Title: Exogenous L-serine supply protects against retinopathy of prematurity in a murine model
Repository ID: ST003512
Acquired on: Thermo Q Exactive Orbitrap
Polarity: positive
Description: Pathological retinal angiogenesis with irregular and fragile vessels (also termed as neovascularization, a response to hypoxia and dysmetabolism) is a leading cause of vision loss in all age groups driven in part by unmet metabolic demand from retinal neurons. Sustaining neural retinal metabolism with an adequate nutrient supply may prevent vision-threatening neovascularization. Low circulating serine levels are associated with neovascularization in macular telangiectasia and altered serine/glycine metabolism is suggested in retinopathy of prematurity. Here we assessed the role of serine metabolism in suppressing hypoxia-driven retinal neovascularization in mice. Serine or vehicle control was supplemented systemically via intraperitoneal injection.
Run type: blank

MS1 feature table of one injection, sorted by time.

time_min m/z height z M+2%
12.12 78.3375 1.4e4 - -
12.12 298.9016 1.4e4 - -
12.12 172.1690 1.3e4 - -
12.12 177.0240 1.2e4 - -
12.12 115.0753 1.2e4 - -
12.12 91.2051 1.2e4 - -
12.12 126.0660 1.1e4 - -
12.12 78.3990 1.0e4 - -
12.12 85.0696 9.5e3 - -
12.12 87.7175 9.1e3 - -
12.12 68.0754 7.8e3 - -
12.14 80.0499 4.5e4 - -
12.14 190.1177 3.8e4 - -
12.14 365.1040 3.4e4 - -
12.14 171.0756 3.0e4 - -
12.14 84.7721 2.2e4 - -
12.14 322.8462 1.9e4 - -
12.14 78.3683 1.6e4 - -
12.14 221.8964 1.2e4 - -
12.16 102.0551 5.2e4 - -
12.16 87.0557 4.0e4 - -
12.16 131.0467 3.5e4 - -
12.16 324.8445 2.6e4 - -
12.16 85.0288 2.5e4 - -
12.16 222.0084 1.8e4 - -
12.16 116.0342 1.8e4 - -
12.16 154.1334 1.4e4 - -
12.16 85.0418 1.3e4 - -
12.16 905.9514 1.2e4 - -
12.16 74.1084 1.2e4 - -
12.16 151.0110 1.1e4 - -
12.16 575.2565 1.0e4 - -
12.18 84.0307 4.1e4 - -
12.18 145.0129 3.6e4 - -
12.18 161.0916 3.0e4 - -
12.18 158.9214 1.8e4 - -
12.18 69.9026 1.5e4 - -
12.18 152.0814 1.3e4 - -
12.18 285.2970 1.3e4 - -
12.18 73.0765 1.2e4 - -
12.18 360.1482 1.2e4 - -
12.18 175.0901 1.1e4 - -
12.18 136.1117 9.8e3 - -
12.18 322.8722 9.1e3 - -
12.18 360.8571 6.8e3 - -
12.20 240.9894 3.1e4 - -
12.20 236.9154 2.5e4 - -
12.20 112.0393 1.8e4 - -
12.20 105.0449 1.4e4 - -
12.20 262.9059 1.2e4 - -
12.20 324.9269 1.0e4 - -
12.20 182.1645 1.0e4 - -
12.20 217.9493 9.7e3 - -
12.20 143.0812 9.5e3 - -
12.20 225.0934 6.5e3 - -
12.23 276.9196 3.6e4 - -
12.23 218.9833 3.0e4 - -
12.23 300.8905 2.6e4 - -
12.23 276.1181 1.2e4 - -
12.23 255.9374 1.0e4 - -
12.25 405.0082 1.7e4 - -
12.25 316.8644 1.6e4 - -
12.25 318.9665 1.2e4 - -
12.25 440.8235 9.5e3 - -
12.25 313.0283 9.2e3 - -
12.25 160.1075 8.4e3 - -
12.25 224.0440 6.0e3 - -
12.27 144.9498 3.8e4 - -
12.27 222.9789 2.9e4 - -
12.27 146.9474 1.7e4 - -
12.27 219.0045 1.5e4 - -
12.27 247.0928 8.8e3 - -
12.27 182.9866 6.5e3 - -
12.27 205.0811 6.0e3 - -
12.30 92.0168 6.5e3 - -
12.32 144.9510 2.1e4 - -
12.32 168.0432 8.2e3 - -
12.34 380.9223 1.3e4 - -
12.34 107.0605 6.9e3 - -
12.34 202.0005 6.7e3 - -
12.36 262.1023 8.7e3 - -
12.36 237.0150 7.2e3 - -
12.36 347.1437 6.6e3 - -
12.36 118.0499 6.3e3 - -
12.36 112.0951 6.0e3 - -
12.38 340.9298 5.0e4 - -
12.38 198.0266 3.2e4 - -
12.38 356.8857 2.0e4 - -
12.38 489.1133 1.8e4 - -
12.38 134.0445 1.3e4 - -
12.38 178.9577 1.2e4 - -
12.38 430.8606 9.9e3 - -
12.38 400.8966 8.0e3 - -
12.38 257.9263 7.9e3 - -
12.38 442.8779 7.7e3 - -
12.38 357.9561 7.5e3 - -
12.38 176.0369 7.3e3 - -
12.38 168.0286 7.1e3 - -
12.38 399.3456 7.1e3 - -
12.38 536.7924 6.8e3 - -
12.38 303.0464 6.8e3 - -
12.38 378.8488 6.8e3 - -
12.38 340.9007 6.7e3 - -
12.38 113.0539 6.7e3 - -
12.38 142.0496 6.7e3 - -
12.38 116.0818 6.4e3 - -
12.41 396.8596 2.9e4 - -
12.41 358.8747 2.6e4 - -
12.41 380.8568 2.0e4 - -
12.41 420.8959 1.9e4 - -
12.41 418.8414 1.7e4 - -
12.41 416.8593 1.7e4 - -
12.41 476.8256 1.5e4 - -
12.41 293.0968 1.5e4 - -
12.41 125.0821 1.2e4 - -
12.41 318.9190 1.1e4 - -
12.41 456.8263 1.0e4 - -
12.41 170.0571 9.8e3 - -
12.41 335.0626 9.4e3 - -
12.41 374.8485 9.2e3 - -
12.41 396.8306 8.5e3 - -
12.41 140.0104 8.4e3 - -
12.41 146.0266 8.4e3 - -
12.41 472.8167 8.2e3 - -
12.41 163.0708 8.0e3 - -
12.41 556.7915 7.2e3 - -
12.41 332.8836 7.0e3 - -
12.41 144.0652 7.0e3 - -
12.43 275.9335 1.6e4 - -
12.43 362.9115 1.3e4 - -
12.43 338.8753 1.1e4 - -
12.43 140.1067 9.9e3 - -
12.43 193.9874 8.2e3 - -
12.43 364.9660 8.1e3 - -
12.43 163.0748 8.0e3 - -
12.43 333.9199 7.7e3 - -
12.43 373.9100 6.9e3 - -
12.43 138.0658 6.6e3 - -
12.43 353.9192 6.5e3 - -
12.43 100.0395 6.4e3 - -
12.45 156.1110 1.6e4 - -
12.45 192.0317 1.5e4 - -
12.45 229.1427 7.8e3 - -
12.45 158.0442 7.3e3 - -
12.45 207.1583 6.9e3 - -
12.45 84.7701 6.5e3 - -
12.45 240.9239 6.4e3 - -
12.48 110.0602 6.3e3 - -
12.50 343.0526 4.9e4 1 -
12.50 484.1151 2.5e4 - -
12.50 156.0406 2.0e4 - -
12.50 287.0862 1.3e4 - -
12.50 110.0505 9.4e3 - -
12.50 286.1499 7.4e3 - -
12.50 165.0492 7.1e3 - -
12.50 111.0805 6.9e3 - -
12.50 480.8625 6.5e3 - -
12.50 108.0556 6.5e3 - -
12.50 116.0107 6.1e3 - -
12.52 294.8826 8.8e3 - -
12.52 111.0681 8.7e3 - -
12.54 93.0451 4.2e4 - -
12.54 158.0806 1.2e4 - -
12.54 118.0318 6.8e3 - -
12.54 277.1383 6.3e3 - -
12.57 118.0862 3.1e4 - -
12.57 201.9966 9.8e3 - -
12.57 288.1179 8.7e3 - -
12.57 253.1465 8.3e3 - -
12.57 546.0433 8.2e3 - -
12.57 78.9847 6.4e3 - -
12.57 118.0498 6.3e3 - -
12.59 336.0859 1.5e4 - -
12.61 164.0841 3.3e4 - -
12.61 522.0074 1.8e4 - -
12.61 402.0199 1.7e4 - -
12.61 130.0973 9.3e3 - -
12.61 244.1899 7.0e3 - -
12.61 75.0558 6.9e3 - -
12.61 138.0910 6.5e3 - -
12.63 95.0607 3.6e4 - -
12.63 442.0413 2.0e4 - -
12.63 89.0683 2.0e4 - -
12.63 100.0558 1.0e4 - -
12.63 102.0714 9.3e3 - -
12.63 135.0298 9.1e3 - -
12.63 111.0683 7.4e3 - -
12.63 543.9895 7.4e3 - -
12.63 99.0807 6.9e3 - -
12.68 111.0554 2.1e4 - -
12.68 164.0906 1.1e4 - -
12.68 117.0758 8.6e3 - -
12.68 262.9059 7.9e3 - -
12.68 334.1234 7.6e3 - -
12.68 104.0371 7.4e3 - -
12.68 372.1493 7.0e3 - -
12.70 156.0412 2.3e4 - -
12.70 157.0733 2.1e4 - -
12.70 163.0609 1.5e4 - -
12.70 239.0004 6.7e3 - -
12.70 111.0805 6.2e3 - -
12.72 278.1238 4.5e4 - -
12.72 276.1908 2.0e4 - -
12.72 192.0495 7.5e3 - -
12.72 202.1905 6.6e3 - -
12.72 336.0678 6.4e3 - -
12.72 96.9954 6.4e3 - -
12.72 225.1953 6.1e3 - -
12.75 251.9925 9.3e3 - -
12.75 79.0435 8.9e3 - -
12.75 89.0349 8.0e3 - -
12.79 261.0360 5.2e4 - -
12.79 144.9500 2.9e4 - -
12.79 147.0889 1.7e4 - -
12.79 299.0839 9.7e3 - -
12.82 260.9637 4.6e4 - -
12.82 128.0816 2.1e4 - -
12.82 324.0581 2.0e4 - -
12.82 136.1024 1.7e4 - -
12.82 269.0231 1.7e4 - -
12.82 267.0341 1.5e4 - -
12.82 283.0179 1.5e4 - -
12.82 260.0756 1.3e4 - -
12.82 116.0107 1.2e4 - -
12.82 263.0864 1.1e4 - -
12.82 190.1260 9.6e3 - -
12.82 94.0655 7.7e3 - -
12.82 81.0703 7.2e3 - -
12.82 203.1131 7.1e3 - -
12.82 212.8962 7.0e3 - -
12.82 292.1199 7.0e3 - -
12.82 83.0496 6.6e3 - -
12.82 249.0708 6.4e3 - -
12.84 447.0667 2.1e4 - -
12.84 238.0370 1.7e4 - -
12.84 292.9410 1.1e4 - -
12.84 74.1087 8.7e3 - -
12.84 119.0581 7.7e3 - -
12.84 158.9502 6.4e3 - -
12.86 216.0624 4.7e4 - -
12.86 278.9741 3.3e4 - -
12.86 193.9873 1.9e4 - -
12.86 152.0484 1.9e4 - -
12.86 101.0348 1.2e4 - -
12.86 127.0388 9.0e3 - -
12.86 100.0508 8.8e3 - -
12.86 241.0302 8.7e3 - -
12.86 224.9872 7.5e3 - -
12.86 332.9150 7.4e3 - -
12.86 275.9241 7.3e3 - -
12.86 314.9044 7.2e3 - -
12.86 400.8965 7.1e3 - -
12.86 126.0218 6.8e3 - -
12.86 72.0449 6.3e3 - -
12.86 225.0150 6.2e3 - -
12.89 236.9274 3.8e4 - -
12.89 248.0208 3.0e4 - -
12.89 133.0275 2.5e4 - -
12.89 158.9120 2.4e4 - -
12.89 88.1125 2.3e4 - -
12.89 218.9739 1.9e4 - -
12.89 262.8869 1.8e4 - -
12.89 278.8609 1.8e4 - -
12.89 257.9316 7.6e3 - -
12.89 178.9652 6.2e3 - -
12.89 249.0444 6.0e3 - -
12.91 137.9829 3.2e4 - -
12.91 177.9604 1.9e4 - -
12.91 252.9761 1.4e4 - -
12.91 138.0547 1.1e4 - -
12.91 153.9566 9.8e3 - -
12.91 164.9200 8.7e3 - -
12.91 248.9637 6.1e3 - -
12.93 142.9383 5.2e4 - -
12.93 160.1076 3.2e4 - -
12.93 508.0018 2.0e4 - -
12.93 336.1390 1.6e4 - -
12.93 127.0500 1.3e4 - -
12.93 300.9561 1.2e4 - -
12.93 338.9407 1.0e4 - -
12.93 172.1690 8.3e3 - -
12.93 97.0651 7.9e3 - -
12.93 220.9151 7.7e3 - -
12.93 195.0870 7.3e3 - -
12.93 164.0908 7.2e3 - -
12.93 388.3410 7.0e3 - -
12.93 153.0905 6.6e3 - -
12.93 303.0104 6.6e3 - -
12.95 340.0797 1.1e4 - -
12.95 241.1286 1.1e4 - -
12.95 204.0859 1.0e4 - -
12.95 74.1085 1.0e4 - -
12.95 318.8915 1.0e4 - -
12.95 161.0956 8.5e3 - -
12.95 122.0079 6.9e3 - -
12.95 103.0868 6.8e3 - -
12.97 74.0718 2.6e4 - -
12.97 116.0019 1.0e4 - -
12.97 187.1435 6.0e3 - -
12.99 283.9565 2.4e4 - -
12.99 402.9938 1.3e4 - -
12.99 108.0558 1.0e4 - -
12.99 299.9307 9.8e3 - -
12.99 166.0857 8.5e3 - -
12.99 171.0871 8.4e3 - -
12.99 276.1068 7.2e3 - -
12.99 203.1383 6.8e3 - -
13.02 210.0964 3.1e4 - -
13.02 324.0052 1.3e4 - -
13.02 141.9950 1.1e4 - -
13.02 384.1137 1.1e4 - -
13.02 359.9356 8.5e3 - -
13.02 360.1487 7.2e3 - -
13.04 299.9689 3.5e4 - -
13.04 422.9768 2.0e4 - -
13.04 297.9800 1.7e4 - -
13.04 308.0900 1.1e4 - -
13.04 345.9872 1.1e4 - -
13.04 130.0609 1.0e4 - -
13.04 221.0025 9.8e3 - -
13.04 221.9996 6.9e3 - -
13.04 107.0857 6.5e3 - -
13.07 241.9846 5.0e4 - -
13.07 367.0473 3.2e4 - -
13.07 330.0757 1.6e4 - -
13.07 322.0163 1.5e4 - -
13.07 229.1174 1.4e4 - -
13.07 418.9680 6.7e3 - -
13.09 179.9815 4.6e4 - -
13.09 120.9661 4.2e4 - -
13.09 466.0194 3.2e4 - -
13.09 424.0631 3.0e4 - -
13.09 145.0135 2.8e4 - -
13.09 355.0176 2.8e4 - -
13.09 220.9990 1.9e4 - -
13.09 444.9593 1.7e4 - -
13.09 141.0655 1.2e4 - -
13.09 488.0014 1.0e4 - -
13.09 249.0707 1.0e4 - -
13.09 402.9777 9.4e3 - -
13.09 133.0969 8.5e3 - -
13.09 296.0446 7.5e3 - -
13.09 404.0241 7.3e3 - -
13.09 380.9666 6.4e3 - -
13.09 113.0539 6.2e3 - -
13.09 318.9756 6.0e3 - -
13.11 116.0706 4.0e4 - -
13.11 364.9928 3.6e4 - -
13.11 114.0550 2.7e4 - -
13.11 446.0447 1.2e4 - -
13.11 266.0210 1.1e4 - -
13.11 545.9858 1.1e4 - -
13.11 177.0994 8.9e3 - -
13.11 130.0972 8.7e3 - -
13.11 219.8984 7.7e3 - -
13.11 204.0430 7.4e3 - -
13.11 320.9911 7.1e3 - -
13.14 123.0552 2.5e4 - -
13.14 115.0866 2.3e4 - -
13.14 86.0457 1.8e4 - -
13.14 87.0587 1.6e4 - -
13.14 744.0800 1.4e4 - -
13.14 372.5438 1.3e4 - -
13.14 389.1305 1.2e4 - -
13.14 214.0580 1.0e4 - -
13.14 266.1224 9.9e3 - -
13.14 176.0599 9.1e3 - -
13.14 159.0395 8.9e3 - -
13.14 482.9438 8.2e3 - -
13.14 235.1684 7.2e3 - -
13.14 212.1637 6.5e3 - -
13.16 144.9507 2.6e4 - -
13.16 86.0752 2.4e4 - -
13.16 198.0841 2.2e4 - -
13.16 82.0656 1.4e4 - -
13.16 338.0293 1.3e4 - -
13.16 257.9586 1.2e4 - -
13.16 78.3682 9.6e3 - -
13.16 74.0856 7.0e3 - -
13.16 462.2183 6.7e3 - -
13.16 320.2420 6.1e3 - -
13.16 134.0153 6.0e3 - -
13.19 79.0421 5.1e4 - -
13.19 84.7702 9.2e3 - -
13.19 343.9328 8.6e3 - -
13.19 433.3299 8.2e3 - -
13.19 177.1268 6.1e3 - -
13.21 68.0500 4.3e4 - -
13.21 321.9508 3.2e4 - -
13.21 271.1312 1.2e4 - -
13.21 283.9661 8.5e3 - -
13.21 78.3689 7.7e3 - -
13.21 225.1952 7.5e3 - -
13.21 504.9255 7.0e3 - -
13.21 423.8991 6.9e3 - -
13.21 401.9171 6.2e3 - -
13.23 201.9634 1.6e4 - -
13.23 282.1173 8.7e3 - -
13.23 263.0864 8.3e3 - -
13.23 461.8833 7.0e3 - -
